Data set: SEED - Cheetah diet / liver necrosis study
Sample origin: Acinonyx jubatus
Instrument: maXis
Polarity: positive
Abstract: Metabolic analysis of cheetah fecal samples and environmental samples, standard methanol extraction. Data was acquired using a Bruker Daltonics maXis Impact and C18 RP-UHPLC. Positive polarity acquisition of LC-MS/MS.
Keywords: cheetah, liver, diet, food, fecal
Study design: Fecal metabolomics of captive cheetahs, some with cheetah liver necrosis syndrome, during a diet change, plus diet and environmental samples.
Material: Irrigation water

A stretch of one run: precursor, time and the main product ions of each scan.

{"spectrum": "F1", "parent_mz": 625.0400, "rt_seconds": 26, "moz": [622.0283, 623.0315, 540.0063, 477.9902, 558.0180, 475.9934, 455.9879, 393.9694], "i": [100, 17, 12, 4, 3, 2, 2, 2]}

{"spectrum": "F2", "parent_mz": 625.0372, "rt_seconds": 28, "moz": [622.0289, 623.0320, 540.0063, 477.9891, 558.0168, 393.9720, 455.9887], "i": [100, 18, 12, 4, 4, 2, 2]}

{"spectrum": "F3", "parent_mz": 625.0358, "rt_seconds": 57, "moz": [622.0292, 623.0323, 540.0078, 477.9876, 558.0185, 393.9712, 475.9956, 455.9882, 413.9784], "i": [100, 19, 11, 6, 4, 3, 3, 2, 2]}

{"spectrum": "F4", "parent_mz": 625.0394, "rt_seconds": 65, "moz": [622.0292, 623.0322, 540.0070, 477.9914, 558.0190, 393.9723, 475.9954, 455.9885], "i": [100, 18, 11, 5, 4, 3, 2, 2]}

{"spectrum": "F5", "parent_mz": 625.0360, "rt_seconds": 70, "moz": [622.0288, 623.0318, 540.0071, 477.9886, 558.0170, 475.9929, 455.9869, 393.9716], "i": [100, 18, 11, 5, 4, 3, 2, 2]}

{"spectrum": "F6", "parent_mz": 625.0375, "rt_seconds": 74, "moz": [622.0293, 623.0314, 540.0067, 477.9902, 558.0176, 393.9711, 475.9947, 455.9904], "i": [100, 17, 11, 4, 3, 3, 2, 2]}

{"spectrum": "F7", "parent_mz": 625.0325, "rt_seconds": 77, "moz": [622.0289, 623.0325, 540.0059, 477.9886, 558.0185, 393.9707, 475.9940], "i": [100, 18, 11, 5, 4, 2, 2]}

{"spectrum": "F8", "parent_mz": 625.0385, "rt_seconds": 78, "moz": [622.0287, 623.0320, 540.0060, 477.9891, 558.0180, 393.9718, 475.9950], "i": [100, 18, 11, 4, 4, 2, 2]}

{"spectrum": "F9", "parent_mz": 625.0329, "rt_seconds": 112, "moz": [622.0287, 623.0320, 540.0068, 477.9893, 558.0174, 393.9706, 475.9926, 455.9886], "i": [100, 17, 12, 5, 3, 3, 2, 2]}

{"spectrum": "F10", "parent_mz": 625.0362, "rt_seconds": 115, "moz": [622.0288, 623.0317, 540.0061, 477.9890, 558.0175, 475.9937, 455.9874, 393.9703], "i": [100, 17, 11, 5, 4, 3, 2, 2]}

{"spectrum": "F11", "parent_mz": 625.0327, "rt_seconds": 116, "moz": [622.0289, 623.0322, 540.0065, 477.9892, 558.0171, 393.9724, 455.9867, 475.9921], "i": [100, 18, 11, 4, 4, 2, 2, 2]}

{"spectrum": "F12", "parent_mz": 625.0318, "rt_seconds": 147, "moz": [622.0289, 623.0314, 540.0071, 477.9894, 558.0167, 393.9714, 475.9926], "i": [100, 17, 11, 4, 3, 2, 2]}

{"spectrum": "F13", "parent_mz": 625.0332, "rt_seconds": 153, "moz": [622.0291, 623.0311, 540.0070, 477.9898, 558.0181, 393.9703, 475.9941, 413.9768], "i": [100, 18, 12, 5, 4, 3, 2, 2]}

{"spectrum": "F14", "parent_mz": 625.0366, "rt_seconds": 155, "moz": [622.0288, 623.0313, 540.0058, 477.9901, 558.0179, 475.9951, 393.9688, 455.9871], "i": [100, 18, 12, 5, 4, 3, 2, 2]}

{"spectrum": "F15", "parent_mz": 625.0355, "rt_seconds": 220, "moz": [622.0287, 623.0322, 540.0058, 477.9901, 558.0165, 475.9941, 393.9713, 455.9864], "i": [100, 18, 11, 4, 3, 2, 2, 2]}

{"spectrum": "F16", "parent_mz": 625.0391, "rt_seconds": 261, "moz": [622.0286, 623.0317, 540.0068, 477.9888, 558.0154, 393.9708, 455.9896, 475.9934], "i": [100, 18, 11, 4, 4, 3, 2, 2]}

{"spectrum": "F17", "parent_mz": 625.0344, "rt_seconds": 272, "moz": [622.0288, 623.0321, 540.0068, 477.9889, 558.0179, 393.9706, 475.9950, 455.9884], "i": [100, 18, 12, 4, 3, 3, 2, 2]}

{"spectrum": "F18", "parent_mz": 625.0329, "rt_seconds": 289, "moz": [622.0288, 623.0317, 540.0063, 477.9893, 558.0175, 475.9944, 393.9730, 455.9889], "i": [100, 18, 12, 5, 4, 3, 2, 2]}

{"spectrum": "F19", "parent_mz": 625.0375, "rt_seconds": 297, "moz": [622.0284, 623.0315, 540.0070, 477.9901, 558.0172, 475.9935, 455.9887, 393.9703], "i": [100, 17, 11, 4, 4, 2, 2, 2]}

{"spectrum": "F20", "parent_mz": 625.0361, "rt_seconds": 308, "moz": [622.0292, 623.0320, 540.0057, 477.9889, 558.0179, 475.9941, 393.9703, 455.9887], "i": [100, 18, 11, 4, 4, 3, 3, 2]}

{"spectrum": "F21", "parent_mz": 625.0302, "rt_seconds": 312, "moz": [622.0292, 623.0312, 540.0070, 477.9900, 558.0162, 475.9951, 393.9705, 455.9870], "i": [100, 18, 13, 4, 4, 3, 3, 2]}

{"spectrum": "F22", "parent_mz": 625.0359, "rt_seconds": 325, "moz": [622.0289, 623.0317, 540.0065, 477.9893, 558.0161, 475.9949, 393.9702, 455.9880], "i": [100, 18, 11, 5, 3, 3, 2, 2]}

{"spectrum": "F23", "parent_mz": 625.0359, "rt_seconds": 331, "moz": [622.0286, 623.0310, 540.0045, 477.9901, 558.0156, 393.9690, 475.9944], "i": [100, 17, 11, 5, 3, 3, 2]}

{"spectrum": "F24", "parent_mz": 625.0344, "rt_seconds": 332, "moz": [622.0289, 623.0328, 540.0065, 558.0164, 477.9901, 475.9929, 393.9708, 455.9893], "i": [100, 18, 11, 4, 3, 2, 2, 2]}

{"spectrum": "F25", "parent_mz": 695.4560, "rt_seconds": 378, "moz": [695.4535, 695.3691], "i": [100, 3]}

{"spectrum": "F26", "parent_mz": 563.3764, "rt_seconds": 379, "moz": [563.3776, 561.3476, 144.0758], "i": [100, 6, 5]}

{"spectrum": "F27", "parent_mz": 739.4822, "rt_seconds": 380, "moz": [739.4832, 737.5084], "i": [100, 5]}

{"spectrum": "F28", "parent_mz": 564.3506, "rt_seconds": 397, "moz": [564.3461, 133.0858, 561.8348, 357.1499, 358.1528], "i": [100, 6, 6, 5, 4]}

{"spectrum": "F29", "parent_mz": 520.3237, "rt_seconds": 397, "moz": [520.3211, 357.1458, 517.3103, 144.0747, 89.0605, 124.0784, 518.3224, 134.0894], "i": [100, 14, 9, 6, 5, 5, 5, 5]}

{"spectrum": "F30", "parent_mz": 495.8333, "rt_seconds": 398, "moz": [405.1611, 133.0856, 423.1746, 351.1346, 357.1445, 387.1465, 406.1601, 447.1098, 424.1832, 428.1762, 177.1089, 365.1461, 420.1708, 369.1446], "i": [100, 64, 59, 38, 38, 33, 31, 27, 27, 24, 22, 17, 16, 15]}

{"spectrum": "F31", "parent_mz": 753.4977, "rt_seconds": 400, "moz": [753.4973, 357.1439, 133.0857], "i": [100, 5, 3]}

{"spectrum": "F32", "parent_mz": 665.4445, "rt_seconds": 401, "moz": [665.4453, 622.0319, 357.1482, 623.0457, 345.1937, 371.1671], "i": [100, 17, 14, 5, 4, 4]}

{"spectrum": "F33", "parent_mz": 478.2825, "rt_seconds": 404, "moz": [478.2809, 475.7764, 121.0641, 475.2678, 451.2240, 407.2001, 133.0858, 347.1666, 422.2267, 476.2812, 91.0536, 419.2231, 149.0998, 165.0941, 243.1185, 363.1851, 233.1867, 452.2390], "i": [100, 9, 9, 6, 5, 5, 4, 4, 3, 3, 3, 3, 3, 3, 3, 3, 2, 2]}

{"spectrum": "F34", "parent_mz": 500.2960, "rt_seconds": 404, "moz": [500.2967, 497.2869, 133.0846, 497.7854, 498.2909, 121.0660, 177.1107, 495.2571, 156.0769, 221.1421], "i": [100, 11, 7, 6, 5, 4, 4, 3, 3, 3]}

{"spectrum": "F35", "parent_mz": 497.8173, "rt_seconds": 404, "moz": [121.0628, 89.0593, 177.1131, 233.1897, 133.0867, 407.2025, 451.2290, 147.0807, 165.0880, 144.0766, 159.1171, 481.2725, 495.2670], "i": [100, 97, 84, 80, 68, 67, 67, 65, 63, 53, 40, 38, 36]}

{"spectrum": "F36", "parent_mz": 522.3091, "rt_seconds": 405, "moz": [522.3098, 519.3031, 133.0849, 495.2563, 121.0636, 144.0766, 363.1850], "i": [100, 11, 6, 5, 4, 4, 3]}

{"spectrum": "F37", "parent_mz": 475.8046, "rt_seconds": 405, "moz": [121.0642, 133.0881, 405.1675, 233.1884, 451.2352, 165.0931, 407.1992, 277.2180, 453.2622, 89.0601, 387.1519, 102.0688, 355.1576, 408.2058], "i": [100, 92, 70, 65, 64, 63, 47, 41, 36, 35, 34, 31, 29, 27]}

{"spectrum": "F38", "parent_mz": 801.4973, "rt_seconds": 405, "moz": [801.4974, 798.5510, 133.0842, 277.2198, 134.0893], "i": [100, 1, 1, 1, 1]}

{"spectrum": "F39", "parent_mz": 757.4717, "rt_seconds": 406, "moz": [757.4705], "i": [100]}

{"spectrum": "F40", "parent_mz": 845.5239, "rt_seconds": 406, "moz": [845.5234, 133.0857, 842.5822, 841.5696, 89.0597, 277.2117, 165.0891, 177.1108, 234.1973, 121.0644, 279.2204], "i": [100, 1, 1, 1, 1, 1, 1, 1, 1, 1, 1]}

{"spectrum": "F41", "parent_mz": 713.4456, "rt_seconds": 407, "moz": [713.4453, 89.0593, 165.0900], "i": [100, 1, 1]}

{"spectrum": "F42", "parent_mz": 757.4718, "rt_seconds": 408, "moz": [757.4737, 121.0625], "i": [100, 2]}

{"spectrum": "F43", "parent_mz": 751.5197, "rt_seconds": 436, "moz": [751.5192, 751.4377], "i": [100, 4]}

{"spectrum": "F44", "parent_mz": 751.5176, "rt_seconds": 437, "moz": [751.5190], "i": [100]}

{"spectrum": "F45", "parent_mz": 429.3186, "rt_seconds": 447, "moz": [311.2949, 429.3185, 312.2986, 156.9968], "i": [100, 74, 12, 5]}

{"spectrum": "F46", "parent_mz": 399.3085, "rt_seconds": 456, "moz": [311.2966, 312.2947, 399.3037, 379.3107, 309.2790], "i": [100, 21, 13, 5, 5]}

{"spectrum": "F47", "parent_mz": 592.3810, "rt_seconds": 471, "moz": [592.3760, 310.3190, 309.3258, 141.1622], "i": [100, 11, 9, 5]}

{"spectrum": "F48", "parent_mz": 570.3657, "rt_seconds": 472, "moz": [570.3678, 184.8875], "i": [100, 5]}

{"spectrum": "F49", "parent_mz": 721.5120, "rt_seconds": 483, "moz": [721.5067, 721.4015], "i": [100, 5]}

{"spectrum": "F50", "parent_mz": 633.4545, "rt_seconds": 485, "moz": [633.4556, 283.2633, 311.2912, 309.2824], "i": [100, 11, 7, 5]}

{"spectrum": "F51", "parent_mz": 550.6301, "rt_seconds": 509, "moz": [550.6302, 355.0720, 299.0613, 223.0639, 285.0058, 225.0413, 356.0693, 224.0678, 266.9999, 311.2962, 207.0315, 281.0533, 548.6131, 226.0424, 199.1384, 286.0175, 371.0979, 300.0618], "i": [100, 31, 25, 24, 17, 12, 11, 7, 6, 5, 5, 4, 4, 4, 3, 3, 3, 3]}

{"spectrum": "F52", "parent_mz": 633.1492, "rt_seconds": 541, "moz": [633.1503, 357.0671, 356.0706, 355.0695, 223.0635, 358.0676, 299.0626, 281.0530, 225.0560, 301.0581, 287.0068, 373.1007, 267.0002, 224.0613, 268.9979, 285.0098, 283.2645, 359.0293, 371.0963, 282.0542, 431.0853, 343.0164], "i": [100, 8, 6, 6, 5, 4, 4, 3, 3, 3, 3, 2, 2, 2, 2, 2, 2, 2, 2, 2, 2, 1]}

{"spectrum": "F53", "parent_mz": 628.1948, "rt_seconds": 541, "moz": [355.0695, 223.0635, 299.0624, 356.0700, 285.0082, 359.0287, 371.1007, 281.0513, 225.0436, 266.9999, 357.0691, 224.0660, 341.0159, 286.0096, 429.0870, 300.0585, 360.0299, 372.1007, 149.0448, 73.0462, 297.0802, 373.0896], "i": [100, 56, 46, 35, 31, 23, 22, 20, 20, 15, 15, 13, 10, 9, 8, 8, 8, 7, 7, 7, 6, 6]}

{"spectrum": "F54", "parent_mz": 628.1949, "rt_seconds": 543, "moz": [355.0698, 223.0641, 356.0710, 285.0103, 299.0603, 371.0993, 359.0292, 225.0431, 357.0671, 281.0513, 300.0615, 266.9997, 341.0187, 73.0472, 429.0895, 224.0627, 303.0185, 286.0125, 430.0901, 227.0343, 297.0837, 373.0918], "i": [100, 64, 64, 55, 40, 34, 34, 33, 31, 25, 25, 18, 17, 15, 14, 14, 11, 8, 8, 8, 8, 8]}

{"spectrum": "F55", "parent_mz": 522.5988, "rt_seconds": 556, "moz": [522.5975, 270.3186], "i": [100, 5]}

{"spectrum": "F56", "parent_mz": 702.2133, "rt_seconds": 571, "moz": [355.0710, 359.0289, 299.0625, 223.0640, 356.0704, 281.0503, 285.0082, 429.0891, 371.1011, 341.0186, 225.0419, 357.0688, 300.0610, 360.0276, 372.1013, 297.0833, 266.9985, 430.0890, 445.1192, 342.0209, 361.0269, 73.0467], "i": [100, 40, 39, 36, 36, 26, 23, 22, 21, 17, 16, 15, 11, 11, 10, 10, 9, 8, 8, 8, 8, 7]}

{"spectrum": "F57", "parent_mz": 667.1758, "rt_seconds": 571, "moz": [359.0287, 311.2964, 341.0183, 149.0450, 285.0113, 429.0862, 355.0692, 360.0270, 361.0280, 225.0418, 239.0943, 299.0594, 356.0721, 342.0195, 147.0671, 430.0865, 300.0576, 221.0837, 167.0554, 343.0180, 73.0462, 400.9850], "i": [100, 60, 54, 35, 34, 33, 31, 27, 25, 22, 21, 21, 19, 18, 15, 15, 15, 15, 14, 14, 13, 11]}

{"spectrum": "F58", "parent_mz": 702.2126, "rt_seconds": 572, "moz": [355.0700, 356.0698, 223.0643, 299.0614, 359.0291, 285.0107, 371.1014, 225.0431, 341.0182, 357.0663, 281.0513, 360.0307, 429.0909, 430.0859, 343.0154, 301.0674, 167.0532, 361.0262, 297.0816, 149.0466, 267.0010, 372.1077], "i": [100, 45, 39, 34, 34, 28, 24, 24, 16, 16, 15, 14, 14, 13, 12, 11, 11, 10, 10, 10, 10, 9]}

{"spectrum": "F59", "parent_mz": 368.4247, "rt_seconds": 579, "moz": [368.4255, 284.2953, 184.8898, 82.9445, 366.3747, 95.0854, 285.3034], "i": [100, 16, 4, 4, 3, 3, 2]}

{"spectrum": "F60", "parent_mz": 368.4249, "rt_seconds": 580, "moz": [368.4246, 284.2945, 366.3695, 324.3294, 285.2962, 283.2593], "i": [100, 17, 10, 6, 4, 3]}

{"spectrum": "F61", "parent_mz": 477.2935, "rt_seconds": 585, "moz": [253.0430, 309.1051, 365.1662, 310.1081, 254.0453, 271.0512, 366.1722, 307.1093, 121.0106, 383.1791, 91.0516, 474.3449, 462.2629, 475.3234, 461.2573], "i": [100, 65, 37, 16, 10, 8, 7, 5, 5, 5, 5, 5, 4, 4, 4]}

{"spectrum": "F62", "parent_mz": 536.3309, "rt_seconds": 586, "moz": [365.1676, 282.2799, 309.1041, 253.0428, 499.2772, 366.1702, 310.1090, 421.2317, 283.2843, 299.3055, 281.2951, 254.0465, 271.0558, 500.2817, 327.1195, 363.7935, 184.8841, 367.1776, 355.0726], "i": [100, 76, 67, 57, 35, 22, 15, 15, 14, 14, 10, 9, 6, 6, 5, 4, 3, 3, 3]}

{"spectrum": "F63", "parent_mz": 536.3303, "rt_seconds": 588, "moz": [282.2787, 365.1663, 309.1075, 281.2937, 299.3054, 283.2833, 366.1707, 499.2733, 253.0424, 421.2246, 310.1120, 406.7894, 284.2827], "i": [100, 34, 30, 26, 22, 20, 19, 19, 16, 7, 7, 5, 4]}
